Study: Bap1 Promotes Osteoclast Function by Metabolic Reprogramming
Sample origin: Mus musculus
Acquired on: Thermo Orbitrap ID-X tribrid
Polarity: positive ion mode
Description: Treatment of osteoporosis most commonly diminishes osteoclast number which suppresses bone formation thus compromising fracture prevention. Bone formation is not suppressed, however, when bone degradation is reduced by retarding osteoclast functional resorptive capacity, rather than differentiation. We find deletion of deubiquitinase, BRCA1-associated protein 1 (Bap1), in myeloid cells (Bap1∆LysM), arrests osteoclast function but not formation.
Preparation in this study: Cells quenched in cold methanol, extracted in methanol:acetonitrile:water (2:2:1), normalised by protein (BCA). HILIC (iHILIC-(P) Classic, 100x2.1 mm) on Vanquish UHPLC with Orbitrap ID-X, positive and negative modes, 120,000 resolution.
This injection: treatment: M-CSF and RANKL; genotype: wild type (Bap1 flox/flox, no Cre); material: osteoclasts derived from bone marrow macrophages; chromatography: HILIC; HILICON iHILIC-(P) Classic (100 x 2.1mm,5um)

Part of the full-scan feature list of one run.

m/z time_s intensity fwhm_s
442.230 234 2.5e4 25
86.098 236 3.5e4 15
175.053 236 3.5e4 10
292.073 236 3.0e4 24
288.155 236 2.1e4 15
214.144 236 2.1e4 45
72.081 236 1.5e4 7
570.288 236 1.4e4 12
730.166 237 5.8e4 9
665.843 237 3.5e4 9
249.673 237 3.2e4 15
487.251 237 2.5e4 10
342.185 237 1.8e4 23
402.358 239 1.2e5 10
162.076 239 5.9e4 17
191.103 239 4.0e4 15
594.325 239 3.1e4 7
524.811 239 2.6e4 10
431.250 239 2.5e4 12
130.086 239 1.4e4 7
488.319 239 1.3e4 12
111.080 239 7.7e3 21
479.261 241 1.1e5 12
432.209 241 8.9e4 16
585.840 241 5.3e4 7
488.271 241 5.0e4 9
86.098 241 2.6e4 16
153.041 241 2.3e4 7
374.203 241 1.9e4 14
338.342 241 1.9e4 17
127.073 241 1.9e4 17
272.666 241 1.7e4 16
116.037 241 1.3e4 17
230.158 241 1.0e4 14
472.349 241 9.0e3 14
421.256 242 6.3e4 12
716.346 242 3.7e4 7
545.834 242 3.2e4 7
348.326 242 3.1e4 10
555.361 242 3.0e4 16
603.335 242 2.8e4 7
419.243 242 2.6e4 17
84.044 242 2.2e4 21
360.188 242 1.8e4 10
386.204 242 1.6e4 14
91.054 242 1.6e4 10
150.055 242 1.6e4 16
398.203 242 1.3e4 12
359.192 242 1.2e4 10
209.092 242 1.1e4 16
78.786 242 6.9e3 18
341.182 244 1.2e5 22
515.355 244 1.1e5 12
773.451 244 6.7e4 10
628.414 244 5.2e4 10
69.070 244 3.5e4 12
379.236 244 2.1e4 9
575.304 244 2.0e4 10
453.204 244 2.0e4 7
130.050 244 2.0e4 14
245.150 244 1.5e4 12
143.082 244 1.2e4 19
263.196 244 1.2e4 9
138.055 246 1.5e5 12
224.113 246 8.5e4 10
222.097 246 7.7e4 10
88.076 246 6.5e4 10
318.300 246 3.9e4 23
206.102 246 3.7e4 10
531.408 246 3.4e4 12
808.584 246 2.3e4 14
144.066 246 2.2e4 12
244.079 246 2.2e4 10
278.184 246 1.9e4 10
326.071 246 1.7e4 7
290.002 246 1.7e4 44
506.309 246 1.7e4 12
446.276 246 1.6e4 23
108.068 246 1.6e4 37
275.277 246 1.5e4 14
758.570 246 1.1e4 12
114.091 246 1.1e4 21
362.327 246 1.1e4 14
387.260 246 9.3e3 9
204.087 248 2.0e5 11
460.313 248 9.4e4 14
393.250 248 8.6e4 18
790.443 248 7.7e4 9
186.076 248 6.0e4 11
228.268 248 4.2e4 10
549.303 248 4.0e4 7
217.097 248 3.9e4 16
526.287 248 3.2e4 14
198.149 248 2.8e4 21
391.237 248 2.5e4 14
492.293 248 2.4e4 14
548.286 248 1.5e4 7
157.097 248 1.5e4 17
712.363 248 1.5e4 7
786.601 248 1.4e4 11
